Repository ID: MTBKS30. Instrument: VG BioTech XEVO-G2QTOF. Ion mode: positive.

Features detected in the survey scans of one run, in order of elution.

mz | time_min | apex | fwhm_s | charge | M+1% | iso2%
711.203 | 2.99 | 5.3e2 | 1 | - | - | -
465.099 | 2.99 | 7.7e2 | 1 | - | - | -
661.177 | 2.99 | 5.1e2 | 1 | - | - | -
273.060 | 3.00 | 6.1e2 | 3 | - | - | -
711.211 | 3.00 | 5.0e2 | 1 | - | - | -
499.132 | 3.01 | 6.5e2 | 1 | - | - | -
181.047 | 3.01 | 6.0e2 | 2 | - | - | -
147.044 | 3.01 | 4.7e2 | 2 | - | - | -
705.179 | 3.01 | 5.0e2 | 1 | - | - | -
596.256 | 3.01 | 4.9e2 | 2 | - | - | -
130.159 | 3.02 | 8.3e2 | 3 | - | - | -
518.136 | 3.02 | 7.7e2 | 1 | - | - | -
161.059 | 3.02 | 4.5e2 | 2 | - | - | -
273.065 | 3.02 | 7.0e2 | 2 | - | - | -
632.280 | 3.02 | 6.0e2 | 2 | - | - | -
225.149 | 3.02 | 5.8e2 | 2 | - | - | -
535.144 | 3.02 | 1.1e3 | 3 | 1 | 33 | -
692.183 | 3.02 | 1.0e3 | 1 | - | - | -
627.152 | 3.02 | 6.9e2 | 2 | - | - | -
579.209 | 3.02 | 5.9e2 | 3 | - | - | -
365.135 | 3.02 | 5.5e2 | 1 | - | - | -
660.167 | 3.03 | 1.4e3 | 3 | 1 | 38 | -
318.154 | 3.03 | 8.1e2 | 1 | - | - | -
209.154 | 3.03 | 6.0e2 | 2 | - | - | -
487.127 | 3.03 | 5.0e2 | 1 | - | - | -
658.159 | 3.03 | 6.8e2 | 3 | - | - | -
388.147 | 3.03 | 5.1e2 | 4 | - | - | -
478.147 | 3.03 | 6.1e2 | 2 | - | - | -
535.156 | 3.03 | 5.0e2 | 1 | - | - | -
149.073 | 3.03 | 5.7e2 | 3 | - | - | -
518.138 | 3.03 | 5.6e2 | 1 | - | - | -
692.191 | 3.04 | 9.7e2 | 1 | - | - | -
197.080 | 3.04 | 8.2e2 | 2 | - | - | -
153.125 | 3.04 | 5.3e2 | 2 | - | - | -
708.188 | 3.04 | 4.6e2 | 1 | - | - | -
443.227 | 3.04 | 1.3e3 | 2 | - | - | -
517.141 | 3.04 | 1.0e3 | 1 | - | - | -
693.199 | 3.04 | 7.7e2 | 2 | - | - | -
393.065 | 3.04 | 7.9e2 | 0 | - | - | -
153.129 | 3.04 | 5.1e2 | 1 | - | - | -
145.063 | 3.05 | 4.5e2 | 1 | - | - | -
660.173 | 3.05 | 7.2e2 | 1 | - | - | -
692.173 | 3.05 | 4.9e2 | 1 | - | - | -
403.188 | 3.05 | 1.5e3 | 2 | - | - | -
691.206 | 3.05 | 5.9e2 | 1 | - | - | -
543.632 | 3.06 | 5.7e2 | 1 | - | - | -
707.180 | 3.06 | 8.5e2 | 1 | - | - | -
1063.286 | 3.06 | 4.5e2 | 3 | - | - | -
728.170 | 3.06 | 6.8e2 | 1 | 2 | 63 | -
181.085 | 3.06 | 1.1e3 | 3 | - | - | -
401.161 | 3.06 | 6.7e2 | 1 | - | - | -
135.044 | 3.06 | 6.3e2 | 3 | - | - | -
1116.205 | 3.07 | 6.4e2 | 1 | - | - | -
401.175 | 3.07 | 4.5e2 | 0 | - | - | -
763.115 | 3.07 | 1.0e3 | 4 | - | - | -
578.265 | 3.07 | 7.3e2 | 0 | - | - | -
543.132 | 3.07 | 1.1e3 | 4 | - | - | -
913.201 | 3.07 | 7.2e2 | 2 | - | - | -
358.109 | 3.07 | 7.0e2 | 2 | - | - | -
175.148 | 3.07 | 5.1e2 | 3 | - | - | -
558.111 | 3.08 | 9.6e2 | 3 | 2 | 61 | -
499.123 | 3.08 | 8.6e2 | 1 | - | - | -
1116.219 | 3.08 | 6.5e2 | 1 | - | - | -
708.183 | 3.08 | 5.9e2 | 3 | - | - | -
515.120 | 3.09 | 1.4e3 | 3 | - | - | -
1117.198 | 3.09 | 1.1e3 | 2 | 1 | 46 | -
394.066 | 3.09 | 6.3e2 | 1 | - | - | -
401.170 | 3.09 | 6.1e2 | 1 | - | - | -
1116.200 | 3.09 | 5.6e2 | 1 | - | - | -
736.658 | 3.09 | 1.1e3 | 4 | 2 | 65 | -
737.170 | 3.09 | 4.9e2 | 2 | - | - | -
401.161 | 3.09 | 8.6e2 | 2 | - | - | -
763.101 | 3.09 | 6.0e2 | 1 | - | - | -
736.174 | 3.09 | 5.6e2 | 1 | - | - | -
338.093 | 3.09 | 4.9e2 | 3 | - | - | -
763.129 | 3.10 | 5.3e2 | 1 | - | - | -
913.702 | 3.10 | 5.5e2 | 4 | - | - | -
728.170 | 3.10 | 7.2e2 | 3 | 2 | 67 | -
257.157 | 3.10 | 5.1e2 | 2 | - | - | -
1117.183 | 3.10 | 4.8e2 | 1 | - | - | -
579.268 | 3.11 | 1.2e3 | 1 | 1 | 27 | -
1116.201 | 3.11 | 8.1e2 | 3 | 1 | 87 | -
401.165 | 3.11 | 9.1e2 | 1 | 1 | 20 | -
707.179 | 3.11 | 8.9e2 | 4 | - | - | -
227.091 | 3.11 | 6.2e2 | 3 | - | - | -
551.123 | 3.11 | 7.6e2 | 3 | - | - | -
543.638 | 3.11 | 6.3e2 | 3 | - | - | -
310.147 | 3.11 | 5.3e2 | 1 | - | - | -
1063.290 | 3.12 | 5.5e2 | 3 | 1 | 64 | -
528.203 | 3.12 | 4.7e2 | 1 | - | - | -
543.136 | 3.12 | 1.0e3 | 4 | - | - | -
691.186 | 3.12 | 6.9e2 | 3 | 1 | 35 | -
601.088 | 3.12 | 5.0e2 | 3 | - | - | -
179.034 | 3.12 | 5.8e2 | 4 | - | - | -
517.134 | 3.13 | 1.4e3 | 4 | - | - | -
265.154 | 3.13 | 1.1e3 | 7 | - | - | -
354.091 | 3.13 | 1.0e3 | 3 | - | - | -
273.060 | 3.13 | 6.2e2 | 3 | - | - | -
388.152 | 3.13 | 5.7e2 | 3 | - | - | -
171.101 | 3.13 | 5.5e2 | 3 | - | - | -
596.237 | 3.13 | 4.5e2 | 2 | - | - | -
147.044 | 3.15 | 7.6e2 | 3 | - | - | -
175.147 | 3.15 | 5.4e2 | 3 | - | - | -
449.106 | 3.15 | 5.0e2 | 3 | - | - | -
239.127 | 3.15 | 1.4e3 | 2 | - | - | -
200.127 | 3.15 | 7.7e2 | 3 | - | - | -
707.195 | 3.15 | 6.1e2 | 2 | - | - | -
239.130 | 3.16 | 1.4e3 | 1 | - | - | -
222.122 | 3.16 | 5.1e2 | 1 | - | - | -
264.122 | 3.16 | 5.7e2 | 3 | - | - | -
402.184 | 3.16 | 7.5e2 | 1 | - | - | -
666.224 | 3.16 | 5.1e2 | 3 | - | - | -
561.159 | 3.17 | 5.3e2 | 1 | - | - | -
387.205 | 3.17 | 5.3e2 | 3 | - | - | -
325.069 | 3.17 | 5.0e2 | 1 | - | - | -
517.124 | 3.17 | 5.6e2 | 2 | 1 | 30 | -
607.150 | 3.17 | 4.6e2 | 1 | 1 | 23 | -
325.073 | 3.18 | 9.0e2 | 1 | 1 | 28 | -
177.053 | 3.18 | 4.9e2 | 1 | - | - | -
303.101 | 3.18 | 8.5e2 | 2 | - | - | -
239.128 | 3.18 | 8.1e2 | 1 | - | - | -
225.149 | 3.18 | 8.7e2 | 4 | - | - | -
227.165 | 3.18 | 6.1e2 | 4 | - | - | -
517.139 | 3.18 | 5.3e2 | 2 | - | - | -
660.177 | 3.18 | 4.5e2 | 1 | - | - | -
181.086 | 3.19 | 1.3e3 | 3 | - | - | -
443.226 | 3.19 | 4.5e2 | 1 | - | - | -
343.078 | 3.19 | 4.8e2 | 1 | - | - | -
209.154 | 3.19 | 7.3e2 | 5 | - | - | -
871.226 | 3.19 | 5.2e2 | 1 | - | - | -
607.151 | 3.19 | 5.8e2 | 1 | - | - | -
871.235 | 3.20 | 5.0e2 | 1 | - | - | -
181.053 | 3.20 | 4.6e2 | 1 | - | - | -
325.069 | 3.20 | 8.4e2 | 1 | - | - | -
209.117 | 3.20 | 1.2e3 | 4 | - | - | -
535.149 | 3.20 | 8.0e2 | 2 | - | - | -
535.144 | 3.20 | 6.9e2 | 1 | - | - | -
343.082 | 3.20 | 5.9e2 | 2 | - | - | -
685.234 | 3.21 | 1.0e3 | 1 | - | - | -
641.171 | 3.21 | 7.6e2 | 3 | - | - | -
443.222 | 3.21 | 6.9e2 | 3 | - | - | -
353.084 | 3.21 | 6.5e2 | 1 | - | - | -
207.065 | 3.21 | 5.2e2 | 3 | - | - | -
158.962 | 3.21 | 7.4e2 | 3 | - | - | -
330.479 | 3.21 | 6.5e2 | 1 | - | - | -
295.167 | 3.21 | 6.2e2 | 1 | - | - | -
325.070 | 3.21 | 6.1e2 | 1 | - | - | -
595.259 | 3.22 | 1.5e3 | 3 | - | - | -
685.238 | 3.22 | 1.1e3 | 2 | - | - | -
495.218 | 3.22 | 1.3e3 | 6 | 2 | 67 | -
229.155 | 3.22 | 1.2e3 | 3 | - | - | -
440.150 | 3.23 | 9.5e2 | 2 | - | - | -
330.483 | 3.23 | 5.0e2 | 2 | - | - | -
422.141 | 3.23 | 5.6e2 | 1 | - | - | -
208.143 | 3.23 | 5.0e2 | 2 | - | - | -
443.233 | 3.23 | 5.0e2 | 2 | - | - | -
685.223 | 3.24 | 6.9e2 | 1 | - | - | -
225.149 | 3.24 | 1.3e3 | 3 | - | - | -
446.179 | 3.25 | 8.7e2 | 1 | 1 | 27 | -
207.065 | 3.25 | 7.4e2 | 2 | - | - | -
476.192 | 3.25 | 8.8e2 | 1 | - | - | -
265.157 | 3.25 | 5.5e2 | 1 | - | - | -
175.148 | 3.25 | 6.6e2 | 3 | - | - | -
387.198 | 3.26 | 1.4e3 | 3 | - | - | -
446.191 | 3.26 | 8.2e2 | 0 | - | - | -
608.236 | 3.26 | 9.5e2 | 3 | 1 | 27 | -
456.072 | 3.26 | 7.9e2 | 2 | - | - | -
259.081 | 3.27 | 7.0e2 | 2 | - | - | -
388.196 | 3.27 | 4.6e2 | 1 | - | - | -
259.083 | 3.27 | 6.8e2 | 1 | - | - | -
241.071 | 3.27 | 6.2e2 | 1 | - | - | -
594.262 | 3.27 | 9.1e2 | 1 | - | - | -
219.101 | 3.27 | 6.4e2 | 3 | - | - | -
127.039 | 3.27 | 6.3e2 | 2 | - | - | -
495.717 | 3.27 | 6.1e2 | 1 | - | - | -
219.105 | 3.27 | 5.5e2 | 1 | - | - | -
996.351 | 3.27 | 5.1e2 | 1 | 1 | 64 | -
356.105 | 3.27 | 4.7e2 | 2 | - | - | -
449.218 | 3.28 | 4.5e2 | 1 | - | - | -
830.289 | 3.28 | 5.2e2 | 1 | - | - | -
97.028 | 3.28 | 4.9e2 | 3 | - | - | -
594.217 | 3.28 | 4.8e2 | 2 | - | - | -
594.255 | 3.28 | 9.1e2 | 2 | - | - | -
427.184 | 3.28 | 5.0e2 | 1 | - | - | -
594.200 | 3.28 | 1.0e3 | 1 | - | - | -
709.194 | 3.28 | 8.3e2 | 3 | - | - | -
421.191 | 3.28 | 8.4e2 | 2 | - | - | -
457.075 | 3.28 | 6.5e2 | 1 | - | - | -
145.049 | 3.28 | 6.3e2 | 3 | - | - | -
295.105 | 3.28 | 1.3e3 | 2 | - | - | -
147.117 | 3.28 | 5.4e2 | 2 | - | - | -
594.203 | 3.29 | 1.1e3 | 1 | 1 | 49 | -
207.103 | 3.29 | 5.3e2 | 3 | - | - | -
423.177 | 3.29 | 5.2e2 | 1 | - | - | -
314.070 | 3.29 | 4.7e2 | 1 | - | - | -
302.125 | 3.29 | 7.9e2 | 2 | - | - | -
206.082 | 3.29 | 7.8e2 | 3 | - | - | -
273.181 | 3.30 | 1.0e3 | 2 | - | - | -
478.152 | 3.30 | 8.2e2 | 3 | 2 | 46 | -
423.181 | 3.30 | 8.0e2 | 2 | - | - | -
871.238 | 3.30 | 5.2e2 | 2 | - | - | -
140.070 | 3.30 | 5.5e2 | 3 | - | - | -
597.186 | 3.30 | 5.5e2 | 1 | - | - | -
182.081 | 3.30 | 1.6e3 | 3 | - | - | -
369.119 | 3.31 | 6.7e2 | 2 | - | - | -
197.081 | 3.31 | 4.9e2 | 2 | - | - | -
191.108 | 3.31 | 5.3e2 | 2 | - | - | -
594.199 | 3.32 | 4.5e2 | 1 | - | - | -
289.088 | 3.32 | 4.8e2 | 1 | - | - | -
161.060 | 3.32 | 6.1e2 | 2 | - | - | -
193.087 | 3.32 | 6.2e2 | 2 | - | - | -
625.162 | 3.32 | 4.7e2 | 1 | - | - | -
158.961 | 3.32 | 8.4e2 | 7 | - | - | -
208.068 | 3.33 | 1.4e3 | 2 | - | - | -
344.149 | 3.33 | 9.6e2 | 3 | - | - | -
161.058 | 3.33 | 5.5e2 | 1 | - | - | -
178.056 | 3.33 | 4.9e2 | 1 | - | - | -
694.226 | 3.34 | 8.5e2 | 2 | - | - | -
308.197 | 3.34 | 6.6e2 | 3 | 1 | 22 | -
131.049 | 3.34 | 5.9e2 | 2 | - | - | -
871.231 | 3.34 | 5.1e2 | 1 | - | - | -
695.223 | 3.34 | 7.3e2 | 1 | - | - | -
178.060 | 3.34 | 5.2e2 | 2 | - | - | -
434.243 | 3.34 | 6.4e2 | 2 | - | - | -
179.107 | 3.34 | 7.8e2 | 3 | - | - | -
481.182 | 3.34 | 7.3e2 | 1 | - | - | -
694.217 | 3.35 | 1.3e3 | 1 | - | - | -
314.139 | 3.35 | 4.9e2 | 1 | - | - | -
291.175 | 3.35 | 8.9e2 | 1 | - | - | -
422.236 | 3.35 | 7.5e2 | 1 | - | - | -
199.132 | 3.35 | 5.2e2 | 4 | - | - | -
638.245 | 3.35 | 1.0e3 | 2 | 1 | 37 | -
596.164 | 3.35 | 8.8e2 | 1 | - | - | -
251.139 | 3.35 | 1.2e3 | 4 | - | - | -
167.106 | 3.35 | 7.4e2 | 4 | - | - | -
527.190 | 3.35 | 4.7e2 | 4 | - | - | -
406.207 | 3.35 | 4.6e2 | 1 | - | - | -
427.137 | 3.35 | 9.6e2 | 2 | - | - | -
158.961 | 3.35 | 8.2e2 | 3 | - | - | -
422.240 | 3.35 | 6.3e2 | 1 | 1 | 19 | -
191.106 | 3.36 | 1.4e3 | 3 | - | - | -
434.237 | 3.36 | 4.6e2 | 1 | - | - | -
137.060 | 3.36 | 5.3e2 | 2 | - | - | -
163.112 | 3.36 | 4.8e2 | 3 | - | - | -
495.244 | 3.36 | 4.5e2 | 1 | - | - | -
175.148 | 3.36 | 1.6e3 | 3 | 1 | 17 | -
697.161 | 3.36 | 1.1e3 | 3 | - | - | -
199.136 | 3.36 | 5.8e2 | 2 | - | - | -
594.255 | 3.36 | 5.6e2 | 1 | - | - | -
709.201 | 3.37 | 5.1e2 | 3 | - | - | -
181.121 | 3.37 | 5.0e2 | 1 | - | - | -
173.132 | 3.37 | 8.1e2 | 4 | - | - | -
207.139 | 3.37 | 8.7e2 | 2 | - | - | -
481.186 | 3.37 | 4.6e2 | 1 | - | - | -
427.143 | 3.37 | 5.1e2 | 1 | - | - | -
261.085 | 3.37 | 4.8e2 | 2 | - | - | -
191.140 | 3.38 | 8.8e2 | 1 | - | - | -
228.132 | 3.38 | 4.8e2 | 1 | - | - | -
289.083 | 3.38 | 9.8e2 | 5 | 1 | 27 | -
470.161 | 3.38 | 5.4e2 | 3 | - | - | -
180.040 | 3.38 | 5.4e2 | 1 | - | - | -
175.059 | 3.38 | 4.9e2 | 1 | - | - | -
212.164 | 3.39 | 1.1e3 | 3 | - | - | -
492.144 | 3.39 | 5.9e2 | 1 | - | - | -
763.125 | 3.39 | 5.0e2 | 1 | - | - | -
763.111 | 3.39 | 5.1e2 | 3 | 1 | 24 | -
760.090 | 3.39 | 5.1e2 | 1 | 1 | 41 | -
139.039 | 3.39 | 6.4e2 | 3 | - | - | -
370.113 | 3.40 | 1.1e3 | 2 | - | - | -
492.151 | 3.40 | 9.1e2 | 3 | - | - | -
145.028 | 3.40 | 8.7e2 | 3 | - | - | -
559.109 | 3.40 | 1.2e3 | 2 | 2 | 67 | -
227.129 | 3.40 | 1.1e3 | 1 | - | - | -
180.037 | 3.40 | 8.1e2 | 3 | - | - | -
762.110 | 3.40 | 7.9e2 | 3 | - | - | -
175.061 | 3.40 | 6.0e2 | 3 | - | - | -
707.184 | 3.40 | 5.8e2 | 2 | - | - | -
1117.211 | 3.40 | 5.6e2 | 2 | 1 | 33 | -
449.032 | 3.40 | 5.0e2 | 1 | - | - | -
129.055 | 3.40 | 5.0e2 | 3 | - | - | -
400.160 | 3.40 | 1.4e3 | 3 | - | - | -
227.164 | 3.40 | 5.2e2 | 4 | - | - | -
303.101 | 3.40 | 1.1e3 | 2 | - | - | -
147.063 | 3.40 | 5.1e2 | 1 | - | - | -
391.043 | 3.40 | 1.5e3 | 3 | - | - | -
398.144 | 3.40 | 1.3e3 | 3 | - | - | -
559.113 | 3.40 | 1.2e3 | 1 | 1 | 52 | -
594.256 | 3.40 | 5.5e2 | 3 | - | - | -
709.198 | 3.40 | 4.9e2 | 1 | - | - | -
157.050 | 3.41 | 9.0e2 | 3 | - | - | -
200.128 | 3.41 | 6.4e2 | 3 | - | - | -
329.104 | 3.41 | 5.2e2 | 2 | - | - | -
449.042 | 3.41 | 1.1e3 | 4 | - | - | -
400.154 | 3.42 | 5.2e2 | 1 | - | - | -
762.120 | 3.42 | 5.4e2 | 1 | - | - | -
830.283 | 3.42 | 5.0e2 | 1 | 1 | 46 | -
147.118 | 3.43 | 4.9e2 | 2 | - | - | -
339.108 | 3.43 | 6.0e2 | 2 | - | - | -
478.152 | 3.43 | 4.7e2 | 3 | 2 | 53 | -
506.205 | 3.43 | 9.5e2 | 3 | - | - | -
385.119 | 3.43 | 9.6e2 | 3 | 2 | 50 | -
449.037 | 3.43 | 6.0e2 | 2 | - | - | -
225.077 | 3.44 | 6.6e2 | 2 | - | - | -
341.143 | 3.44 | 6.1e2 | 1 | - | - | -
369.119 | 3.44 | 8.7e2 | 2 | - | - | -
341.139 | 3.44 | 9.7e2 | 1 | - | - | -
425.147 | 3.44 | 4.7e2 | 1 | - | - | -
341.134 | 3.44 | 7.7e2 | 2 | - | - | -
769.227 | 3.45 | 5.9e2 | 1 | - | - | -
123.116 | 3.45 | 4.6e2 | 1 | - | - | -
440.115 | 3.46 | 5.9e2 | 2 | - | - | -
451.159 | 3.46 | 1.0e3 | 2 | - | - | -
190.130 | 3.46 | 1.4e3 | 3 | - | - | -
119.085 | 3.46 | 1.2e3 | 3 | - | - | -
430.231 | 3.46 | 1.1e3 | 2 | - | - | -
211.133 | 3.46 | 1.0e3 | 3 | - | - | -
369.190 | 3.46 | 1.5e3 | 3 | - | - | -
137.096 | 3.46 | 9.0e2 | 3 | - | - | -
426.160 | 3.46 | 8.5e2 | 1 | - | - | -
145.102 | 3.46 | 6.2e2 | 2 | - | - | -
389.153 | 3.46 | 5.1e2 | 1 | - | - | -
113.060 | 3.47 | 1.5e3 | 3 | - | - | -
480.148 | 3.47 | 9.5e2 | 2 | - | - | -
612.168 | 3.47 | 7.3e2 | 3 | - | - | -
164.116 | 3.47 | 7.1e2 | 3 | - | - | -
593.335 | 3.47 | 5.2e2 | 1 | - | - | -
165.089 | 3.47 | 5.5e2 | 3 | - | - | -
830.297 | 3.47 | 5.0e2 | 1 | 1 | 53 | -
226.153 | 3.47 | 1.2e3 | 3 | - | - | -
165.091 | 3.47 | 7.2e2 | 3 | - | - | -
150.098 | 3.47 | 6.5e2 | 2 | - | - | -
85.065 | 3.47 | 5.5e2 | 3 | - | - | -
371.133 | 3.48 | 1.1e3 | 2 | - | - | -
826.312 | 3.48 | 6.4e2 | 1 | - | - | -
123.117 | 3.48 | 5.7e2 | 3 | - | - | -
171.116 | 3.48 | 5.3e2 | 2 | - | - | -
389.208 | 3.48 | 4.7e2 | 2 | - | - | -
549.255 | 3.48 | 4.5e2 | 1 | - | - | -
151.075 | 3.48 | 7.1e2 | 3 | - | - | -
830.283 | 3.48 | 7.0e2 | 3 | 1 | 43 | -
409.186 | 3.48 | 4.7e2 | 1 | - | - | -
130.050 | 3.48 | 1.3e3 | 3 | - | - | -
421.146 | 3.48 | 7.9e2 | 2 | - | - | -
227.165 | 3.48 | 7.6e2 | 1 | - | - | -
164.114 | 3.48 | 7.6e2 | 3 | - | - | -
668.226 | 3.48 | 6.8e2 | 1 | - | - | -
107.085 | 3.48 | 5.6e2 | 3 | - | - | -
608.261 | 3.48 | 4.7e2 | 2 | 1 | 54 | -
435.162 | 3.48 | 4.5e2 | 1 | - | - | -
151.148 | 3.48 | 1.4e3 | 3 | - | - | -
121.101 | 3.48 | 8.7e2 | 2 | - | - | -
595.180 | 3.48 | 7.8e2 | 1 | - | - | -
171.118 | 3.48 | 5.4e2 | 1 | - | - | -
471.227 | 3.49 | 6.9e2 | 2 | - | - | -
400.218 | 3.49 | 6.2e2 | 2 | - | - | -
295.102 | 3.49 | 5.0e2 | 3 | - | - | -
389.148 | 3.49 | 4.9e2 | 1 | - | - | -
133.100 | 3.49 | 4.5e2 | 1 | - | - | -
499.196 | 3.50 | 7.4e2 | 1 | - | - | -
440.115 | 3.50 | 5.1e2 | 1 | - | - | -
459.201 | 3.50 | 4.6e2 | 2 | - | - | -
233.085 | 3.50 | 7.0e2 | 2 | - | - | -
499.199 | 3.51 | 6.3e2 | 1 | - | - | -
459.205 | 3.51 | 8.1e2 | 2 | 2 | 53 | -
622.265 | 3.51 | 6.4e2 | 1 | - | - | -
463.155 | 3.51 | 5.2e2 | 1 | - | - | -
233.085 | 3.52 | 7.1e2 | 2 | - | - | -
670.248 | 3.52 | 6.1e2 | 1 | - | - | -
442.227 | 3.52 | 6.0e2 | 1 | 1 | 42 | -
604.257 | 3.52 | 7.7e2 | 2 | - | - | -
355.109 | 3.52 | 6.5e2 | 1 | - | - | -
371.150 | 3.52 | 9.4e2 | 1 | - | - | -
627.169 | 3.52 | 4.6e2 | 1 | - | - | -
463.164 | 3.53 | 6.1e2 | 1 | - | - | -
709.194 | 3.53 | 6.0e2 | 3 | - | - | -
611.161 | 3.53 | 4.5e2 | 0 | - | - | -
209.155 | 3.53 | 7.7e2 | 1 | - | - | -
645.149 | 3.53 | 6.9e2 | 1 | - | - | -
459.210 | 3.53 | 5.8e2 | 1 | - | - | -
251.140 | 3.53 | 1.1e3 | 4 | - | - | -
355.098 | 3.53 | 7.9e2 | 5 | - | - | -
669.223 | 3.53 | 4.5e2 | 1 | - | - | -
622.272 | 3.53 | 6.1e2 | 2 | - | - | -
148.059 | 3.53 | 4.5e2 | 1 | - | - | -
355.103 | 3.54 | 8.1e2 | 1 | - | - | -
387.195 | 3.54 | 5.0e2 | 1 | - | - | -
670.251 | 3.54 | 5.3e2 | 1 | - | - | -
133.100 | 3.55 | 4.5e2 | 2 | - | - | -
198.124 | 3.55 | 6.9e2 | 1 | - | - | -
709.200 | 3.55 | 5.7e2 | 2 | - | - | -
645.139 | 3.55 | 5.6e2 | 1 | - | - | -
216.123 | 3.56 | 5.0e2 | 3 | - | - | -
330.135 | 3.56 | 7.6e2 | 1 | - | - | -
330.131 | 3.56 | 8.0e2 | 1 | - | - | -
173.132 | 3.57 | 9.8e2 | 3 | - | - | -
355.113 | 3.57 | 5.7e2 | 1 | - | - | -
181.050 | 3.57 | 5.3e2 | 1 | - | - | -
337.092 | 3.57 | 1.1e3 | 3 | 1 | 20 | -
627.163 | 3.57 | 9.0e2 | 1 | 1 | 26 | -
227.165 | 3.57 | 4.5e2 | 1 | - | - | -
